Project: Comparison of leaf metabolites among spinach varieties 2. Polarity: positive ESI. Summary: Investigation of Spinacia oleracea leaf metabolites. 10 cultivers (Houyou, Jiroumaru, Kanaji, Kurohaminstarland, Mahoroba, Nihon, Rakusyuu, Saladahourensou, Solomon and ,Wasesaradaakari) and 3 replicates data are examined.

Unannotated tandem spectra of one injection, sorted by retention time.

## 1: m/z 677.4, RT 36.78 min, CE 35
{"mz": [406.1, 441.6, 465.7, 516.3, 579.2], "y": [69, 100, 69, 34, 31]}

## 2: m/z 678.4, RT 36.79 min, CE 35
{"mz": [366.1, 423.8, 462.3, 480.2, 505.2, 516.2, 519.6, 522.1, 537.1, 547.3, 607.8, 623.7, 661.5, 669.0], "y": [25, 11, 21, 22, 36, 44, 78, 53, 20, 33, 41, 42, 10, 100]}

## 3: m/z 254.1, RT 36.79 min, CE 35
{"mz": [79.2, 104.2, 107.1, 129.3, 130.2, 142.1, 143.1, 151.1, 152.2, 155.2, 166.0, 168.1, 178.8, 180.0, 182.7, 212.1, 226.3, 239.3, 240.3], "y": [2, 3, 4, 7, 11, 2, 3, 100, 87, 4, 3, 2, 2, 3, 3, 5, 12, 38, 3]}

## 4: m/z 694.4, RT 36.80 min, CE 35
{"mz": [261.3, 359.3, 514.5, 586.3, 596.4, 636.6, 659.6, 680.2], "y": [9, 6, 22, 14, 100, 12, 6, 23]}

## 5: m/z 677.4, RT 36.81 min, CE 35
{"mz": [228.1, 259.2, 261.1, 303.6, 466.2, 496.6, 497.4, 503.2, 613.5, 633.6], "y": [65, 20, 27, 15, 10, 41, 34, 100, 21, 29]}

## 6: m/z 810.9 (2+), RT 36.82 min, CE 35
{"mz": [308.2, 407.3, 439.4, 538.3, 555.4, 609.4, 626.6, 666.1, 667.0, 671.5, 680.1, 680.9, 722.6, 723.5, 727.7, 728.4, 736.3, 737.0, 780.5, 787.9, 788.5, 792.8, 793.6, 801.7, 994.4, 995.5, 1065.5, 1066.5, 1136.7, 1164.6, 1165.6, 1166.6, 1221.6, 1222.6, 1358.6], "y": [5, 2, 4, 3, 2, 2, 2, 26, 2, 4, 93, 9, 21, 3, 8, 4, 100, 94, 3, 22, 17, 5, 16, 6, 6, 4, 14, 6, 3, 26, 18, 4, 11, 7, 2]}

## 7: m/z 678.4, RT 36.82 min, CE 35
{"mz": [290.9, 327.4, 347.3, 394.4, 421.3, 441.5, 466.9, 485.3, 596.9, 660.6, 661.6], "y": [12, 33, 45, 44, 28, 12, 29, 9, 32, 100, 46]}

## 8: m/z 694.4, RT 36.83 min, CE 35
{"mz": [211.3, 236.2, 261.3, 315.8, 353.2, 377.5, 424.2, 449.6, 497.3, 515.1, 521.5, 553.3, 596.5, 609.5, 614.7, 677.2], "y": [4, 4, 9, 5, 45, 7, 12, 5, 9, 16, 10, 19, 100, 16, 15, 7]}

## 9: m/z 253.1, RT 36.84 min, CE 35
{"mz": [102.9, 129.2, 130.1, 151.1, 152.0, 157.3, 165.1, 167.2, 170.9, 179.2, 185.0, 207.0, 225.1, 238.1, 251.2], "y": [2, 3, 3, 100, 6, 2, 3, 3, 5, 3, 3, 8, 10, 11, 5]}

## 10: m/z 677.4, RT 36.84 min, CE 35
{"mz": [235.4, 362.4, 445.2, 479.3, 494.4, 515.6, 579.2], "y": [35, 52, 46, 100, 55, 17, 14]}

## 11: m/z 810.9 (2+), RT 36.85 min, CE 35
{"mz": [308.3, 456.3, 538.2, 665.8, 666.6, 671.2, 679.9, 680.5, 722.4, 723.2, 727.8, 736.6, 737.6, 788.1, 789.0, 793.3, 794.1, 801.4, 802.0, 994.4, 1065.4, 1066.4, 1164.5, 1165.5, 1221.5, 1222.5], "y": [4, 3, 2, 10, 6, 2, 30, 25, 8, 10, 4, 100, 10, 18, 3, 7, 4, 3, 3, 3, 8, 4, 18, 10, 6, 3]}

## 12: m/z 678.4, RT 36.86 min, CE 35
{"mz": [193.3, 258.3, 345.9, 365.6, 377.3, 388.1, 392.1, 394.4, 456.2, 598.6, 607.4, 620.4, 642.4, 650.2], "y": [44, 34, 95, 22, 14, 93, 22, 72, 54, 100, 98, 34, 25, 32]}

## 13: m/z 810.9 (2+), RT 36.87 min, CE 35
{"mz": [308.2, 666.1, 679.9, 680.5, 722.7, 727.6, 736.6, 737.5, 787.9, 788.6, 793.3, 794.1, 801.8, 994.5, 995.6, 1065.5, 1066.5, 1164.5, 1165.6, 1166.6, 1221.6, 1222.6], "y": [2, 16, 27, 20, 10, 3, 100, 10, 9, 9, 7, 3, 2, 4, 2, 8, 3, 16, 8, 2, 7, 5]}

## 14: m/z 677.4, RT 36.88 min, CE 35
{"mz": [401.3, 413.6, 465.2, 516.5, 529.2, 589.0, 593.2, 603.4, 633.6, 641.4, 649.4, 659.0, 666.7], "y": [35, 22, 23, 41, 19, 16, 6, 100, 15, 35, 7, 17, 18]}

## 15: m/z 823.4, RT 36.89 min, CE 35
{"mz": [263.0, 373.2, 423.1, 468.8, 475.1, 487.1, 536.4, 548.2, 549.1, 553.5, 572.4, 596.8, 631.6, 649.6, 651.3, 657.4, 661.7, 672.5, 678.2, 683.1, 683.8, 685.3, 690.0, 691.2, 693.2, 725.4, 726.6, 740.1, 777.2, 783.7, 791.5, 805.5, 806.4, 810.5, 814.0, 814.7], "y": [16, 19, 11, 20, 13, 18, 23, 29, 32, 73, 15, 27, 14, 35, 17, 35, 23, 13, 16, 100, 21, 25, 36, 23, 21, 37, 76, 14, 31, 31, 24, 23, 69, 22, 67, 33]}

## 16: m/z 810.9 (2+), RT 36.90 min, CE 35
{"mz": [308.3, 456.3, 555.4, 666.1, 679.9, 680.5, 722.7, 727.7, 736.6, 737.4, 780.3, 787.9, 788.7, 793.3, 794.0, 801.7, 994.5, 995.6, 1065.5, 1066.6, 1164.5, 1165.6, 1166.6, 1221.6, 1222.6], "y": [2, 2, 2, 12, 27, 28, 15, 4, 100, 9, 2, 16, 7, 9, 4, 4, 4, 3, 8, 4, 18, 10, 4, 7, 4]}

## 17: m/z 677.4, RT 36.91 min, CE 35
{"mz": [347.3, 466.2, 529.7, 544.3, 608.9, 614.5, 641.6, 645.1, 658.8], "y": [31, 29, 100, 92, 21, 19, 62, 11, 75]}

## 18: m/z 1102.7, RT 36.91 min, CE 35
{"mz": [339.3, 357.2, 391.3, 485.3, 486.3, 504.2, 514.1, 515.3, 598.3, 599.5, 607.4, 608.4, 620.2, 632.3, 637.4, 647.4, 648.4, 665.3, 666.4, 745.5, 746.4, 834.4, 874.4, 875.4, 891.3, 892.3, 893.4, 970.7, 971.6, 988.5, 989.6, 1043.3, 1044.0, 1044.6, 1083.6, 1084.6], "y": [7, 3, 4, 22, 25, 5, 2, 3, 3, 2, 13, 6, 2, 4, 2, 31, 24, 100, 73, 3, 4, 3, 3, 3, 4, 13, 6, 5, 7, 4, 5, 13, 3, 18, 16, 42]}

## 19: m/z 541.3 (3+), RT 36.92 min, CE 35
{"mz": [482.3, 491.5, 498.1, 510.0, 525.9, 583.0, 680.2, 736.8, 737.4], "y": [2, 15, 4, 11, 9, 3, 3, 100, 10]}

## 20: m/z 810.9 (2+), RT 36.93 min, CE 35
{"mz": [308.3, 666.1, 679.8, 680.5, 722.4, 723.1, 727.7, 736.6, 737.5, 787.8, 788.5, 793.1, 793.9, 801.4, 994.5, 1065.5, 1066.6, 1164.6, 1165.5, 1221.5, 1222.6], "y": [3, 14, 29, 21, 9, 5, 5, 100, 11, 11, 10, 7, 3, 2, 3, 10, 3, 17, 10, 8, 5]}

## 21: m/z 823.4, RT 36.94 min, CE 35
{"mz": [294.9, 339.3, 372.4, 396.1, 451.3, 478.3, 486.7, 536.0, 536.9, 548.1, 549.4, 553.6, 554.2, 578.5, 627.3, 633.0, 669.6, 677.8, 683.3, 684.4, 686.7, 689.4, 691.4, 694.6, 701.0, 704.5, 718.0, 737.7, 739.8, 754.8, 780.3, 805.2, 808.8, 810.6, 813.6, 814.3], "y": [5, 10, 14, 6, 12, 17, 16, 5, 13, 24, 13, 100, 31, 4, 12, 6, 16, 7, 20, 10, 8, 5, 28, 19, 5, 5, 4, 6, 27, 9, 10, 12, 11, 31, 52, 5]}

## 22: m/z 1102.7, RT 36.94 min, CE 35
{"mz": [339.2, 357.2, 372.3, 391.4, 485.3, 486.3, 487.3, 504.3, 514.3, 536.4, 598.3, 607.2, 608.3, 632.4, 647.3, 648.4, 665.3, 666.3, 745.4, 834.3, 859.5, 874.4, 875.5, 891.5, 892.5, 893.5, 970.5, 971.5, 988.7, 989.6, 1043.4, 1044.4, 1073.5, 1074.5, 1083.6, 1084.7], "y": [5, 4, 2, 5, 21, 12, 3, 3, 3, 3, 4, 9, 6, 3, 31, 13, 100, 45, 6, 3, 2, 4, 3, 6, 10, 2, 3, 4, 4, 3, 13, 13, 3, 3, 24, 22]}

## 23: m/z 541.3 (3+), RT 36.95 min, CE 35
{"mz": [482.2, 491.6, 498.0, 509.9, 526.0, 583.1, 680.2, 736.8], "y": [2, 13, 4, 8, 5, 3, 5, 100]}

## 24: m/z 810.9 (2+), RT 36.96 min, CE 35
{"mz": [308.2, 439.2, 456.2, 555.4, 665.9, 666.5, 680.1, 681.0, 722.7, 723.5, 727.9, 728.7, 736.4, 737.0, 788.1, 789.0, 793.2, 793.9, 801.8, 994.4, 995.5, 1065.6, 1066.5, 1164.6, 1165.6, 1166.6, 1221.5, 1222.6, 1223.6], "y": [4, 4, 3, 3, 13, 11, 75, 10, 20, 5, 8, 2, 100, 86, 26, 6, 10, 5, 8, 6, 3, 11, 6, 27, 15, 3, 13, 8, 2]}

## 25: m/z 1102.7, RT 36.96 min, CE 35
{"mz": [339.3, 340.3, 357.3, 372.2, 485.3, 486.3, 487.4, 504.4, 514.3, 598.4, 607.3, 608.5, 619.3, 632.5, 633.4, 647.3, 648.4, 665.3, 666.3, 713.4, 834.3, 835.4, 874.6, 875.4, 891.6, 892.5, 893.6, 970.6, 971.6, 988.3, 989.5, 1043.5, 1044.4, 1074.7, 1083.7, 1084.7], "y": [6, 3, 3, 3, 22, 22, 6, 8, 2, 3, 11, 4, 2, 5, 3, 29, 23, 100, 65, 2, 2, 3, 2, 2, 8, 9, 7, 7, 8, 4, 4, 12, 20, 5, 22, 32]}

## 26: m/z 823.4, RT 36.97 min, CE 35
{"mz": [291.2, 363.2, 413.3, 509.6, 513.4, 522.8, 538.5, 553.4, 567.8, 573.5, 579.4, 583.4, 631.3, 657.7, 669.2, 670.0, 681.6, 682.9, 684.8, 694.5, 701.2, 703.4, 734.8, 739.6, 740.5, 748.3, 749.5, 777.3, 787.2, 792.3, 792.9, 802.0, 806.8, 808.5, 810.8, 813.9], "y": [7, 10, 8, 9, 8, 16, 10, 100, 13, 6, 9, 9, 26, 11, 19, 25, 11, 42, 10, 30, 16, 32, 30, 11, 12, 9, 9, 8, 14, 8, 20, 8, 6, 18, 8, 18]}

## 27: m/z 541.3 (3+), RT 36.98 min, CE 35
{"mz": [491.5, 498.1, 509.8, 525.7, 680.3, 736.8, 737.4], "y": [12, 5, 11, 8, 6, 100, 10]}

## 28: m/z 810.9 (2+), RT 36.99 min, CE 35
{"mz": [308.4, 666.1, 667.0, 680.1, 680.9, 722.7, 727.9, 736.6, 737.5, 788.1, 789.1, 793.0, 793.7, 994.5, 1065.5, 1066.5, 1164.6, 1165.5, 1221.6, 1222.5], "y": [3, 14, 3, 48, 4, 13, 7, 100, 7, 20, 5, 4, 8, 3, 9, 4, 15, 8, 7, 5]}

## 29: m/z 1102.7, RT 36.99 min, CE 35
{"mz": [339.2, 372.2, 391.4, 485.3, 486.3, 487.3, 504.2, 505.2, 514.4, 536.2, 598.3, 607.3, 608.5, 632.4, 633.5, 647.4, 648.4, 665.3, 666.4, 745.5, 834.6, 859.4, 874.4, 875.4, 891.5, 892.4, 893.5, 970.5, 971.5, 988.8, 989.6, 1043.4, 1044.5, 1074.6, 1083.6, 1084.6], "y": [8, 4, 3, 21, 15, 4, 5, 3, 3, 3, 4, 10, 6, 5, 4, 31, 18, 100, 55, 4, 3, 3, 2, 3, 5, 12, 4, 5, 5, 4, 4, 16, 14, 2, 18, 30]}

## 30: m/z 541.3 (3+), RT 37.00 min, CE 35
{"mz": [491.5, 498.1, 509.7, 525.8, 680.2, 736.8], "y": [14, 4, 8, 4, 4, 100]}

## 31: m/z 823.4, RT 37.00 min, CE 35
{"mz": [285.5, 291.6, 381.3, 417.6, 441.3, 481.3, 526.6, 548.2, 549.0, 553.8, 577.8, 610.1, 612.7, 635.5, 637.0, 650.4, 652.1, 667.4, 670.0, 685.5, 691.9, 701.3, 702.8, 734.5, 740.0, 747.2, 750.0, 776.8, 777.4, 779.2, 792.0, 793.9, 805.3, 811.2, 813.7, 814.8], "y": [11, 10, 17, 16, 8, 12, 6, 86, 14, 20, 10, 11, 25, 26, 14, 15, 10, 6, 7, 17, 54, 20, 13, 19, 50, 13, 48, 16, 37, 12, 12, 12, 67, 78, 100, 18]}

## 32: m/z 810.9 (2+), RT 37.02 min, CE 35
{"mz": [308.3, 439.2, 538.2, 666.2, 671.3, 680.1, 680.9, 722.6, 723.4, 727.7, 736.6, 737.5, 788.1, 789.0, 793.2, 794.0, 801.6, 994.5, 995.5, 1065.5, 1066.5, 1164.6, 1165.5, 1166.6, 1221.5, 1222.6], "y": [3, 2, 2, 11, 3, 45, 7, 9, 3, 2, 100, 10, 19, 4, 6, 4, 5, 4, 3, 9, 3, 13, 10, 2, 6, 4]}

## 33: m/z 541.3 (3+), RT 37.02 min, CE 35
{"mz": [491.6, 498.1, 509.9, 525.9, 680.3, 736.9], "y": [13, 3, 7, 7, 5, 100]}

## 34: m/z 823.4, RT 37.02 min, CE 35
{"mz": [337.3, 377.7, 390.4, 398.5, 414.5, 469.3, 479.2, 483.2, 492.6, 515.5, 548.5, 553.7, 563.9, 579.4, 583.4, 584.6, 612.3, 653.6, 669.4, 679.5, 683.0, 683.6, 685.4, 713.6, 724.3, 725.5, 729.1, 734.4, 740.9, 792.5, 803.5, 805.3, 806.3, 808.9, 813.4, 814.3], "y": [7, 8, 14, 17, 7, 16, 35, 13, 10, 8, 100, 90, 39, 10, 6, 12, 12, 7, 37, 9, 33, 44, 8, 15, 11, 12, 7, 22, 15, 16, 11, 93, 29, 9, 23, 22]}

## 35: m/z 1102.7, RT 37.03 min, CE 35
{"mz": [339.3, 357.3, 372.2, 485.4, 486.3, 504.3, 514.3, 536.4, 599.4, 607.3, 608.4, 619.1, 632.4, 633.4, 647.4, 648.3, 665.3, 666.3, 682.8, 745.3, 746.5, 834.5, 835.5, 874.6, 876.5, 891.4, 892.3, 893.4, 970.5, 971.5, 989.6, 1043.7, 1044.5, 1074.6, 1083.7, 1084.7], "y": [13, 5, 3, 35, 24, 7, 5, 4, 4, 11, 8, 2, 3, 4, 26, 26, 98, 100, 3, 3, 4, 3, 3, 5, 3, 7, 16, 10, 3, 10, 6, 9, 28, 4, 25, 46]}

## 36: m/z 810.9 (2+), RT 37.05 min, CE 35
{"mz": [308.2, 399.5, 439.3, 456.3, 555.4, 626.6, 657.4, 666.1, 667.0, 671.2, 679.8, 680.5, 722.5, 723.5, 727.4, 728.1, 736.4, 737.0, 780.2, 787.9, 788.6, 793.1, 794.0, 801.8, 994.5, 995.5, 1065.4, 1066.4, 1164.5, 1165.6, 1166.5, 1221.7, 1222.6], "y": [3, 2, 3, 3, 4, 3, 2, 19, 4, 4, 52, 40, 24, 4, 5, 8, 100, 85, 2, 18, 22, 12, 3, 7, 7, 4, 13, 6, 33, 17, 2, 11, 6]}

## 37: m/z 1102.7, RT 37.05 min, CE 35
{"mz": [339.2, 357.3, 372.3, 391.3, 485.4, 486.3, 487.4, 504.2, 514.3, 536.4, 598.2, 607.4, 608.4, 632.4, 647.3, 648.4, 665.3, 666.3, 745.2, 746.3, 834.3, 891.4, 892.4, 893.4, 970.4, 971.4, 988.4, 1043.4, 1044.5, 1073.5, 1074.5, 1083.6, 1084.7], "y": [8, 3, 3, 3, 19, 13, 2, 6, 3, 3, 2, 9, 5, 5, 30, 17, 100, 38, 3, 3, 3, 9, 10, 4, 4, 5, 2, 13, 9, 3, 2, 21, 21]}

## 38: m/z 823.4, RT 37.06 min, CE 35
{"mz": [354.5, 425.1, 449.3, 468.2, 469.4, 542.7, 543.9, 548.7, 551.0, 552.4, 553.3, 556.3, 563.4, 607.1, 631.4, 638.5, 647.5, 656.6, 660.5, 669.0, 670.5, 677.1, 683.6, 692.3, 725.7, 740.0, 747.0, 756.6, 757.3, 775.4, 777.2, 782.5, 800.5, 808.3, 813.3, 814.2], "y": [15, 10, 5, 8, 16, 19, 6, 28, 6, 6, 100, 6, 16, 10, 6, 9, 4, 14, 37, 19, 29, 8, 62, 25, 36, 13, 19, 10, 11, 23, 19, 13, 25, 4, 62, 19]}

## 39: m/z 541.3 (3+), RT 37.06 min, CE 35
{"mz": [482.2, 491.6, 497.8, 498.4, 509.8, 525.7, 583.0, 680.3, 736.5, 737.1], "y": [4, 19, 3, 3, 11, 7, 3, 6, 55, 100]}

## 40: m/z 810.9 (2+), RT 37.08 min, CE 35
{"mz": [308.3, 538.4, 555.3, 666.1, 667.0, 680.1, 681.0, 714.2, 722.6, 727.7, 728.7, 736.6, 737.4, 788.1, 789.0, 793.2, 794.0, 802.0, 994.5, 1065.5, 1066.6, 1164.6, 1165.6, 1221.6, 1222.7], "y": [3, 3, 2, 12, 3, 64, 6, 2, 15, 3, 2, 100, 17, 21, 6, 8, 4, 3, 6, 9, 5, 18, 10, 8, 2]}
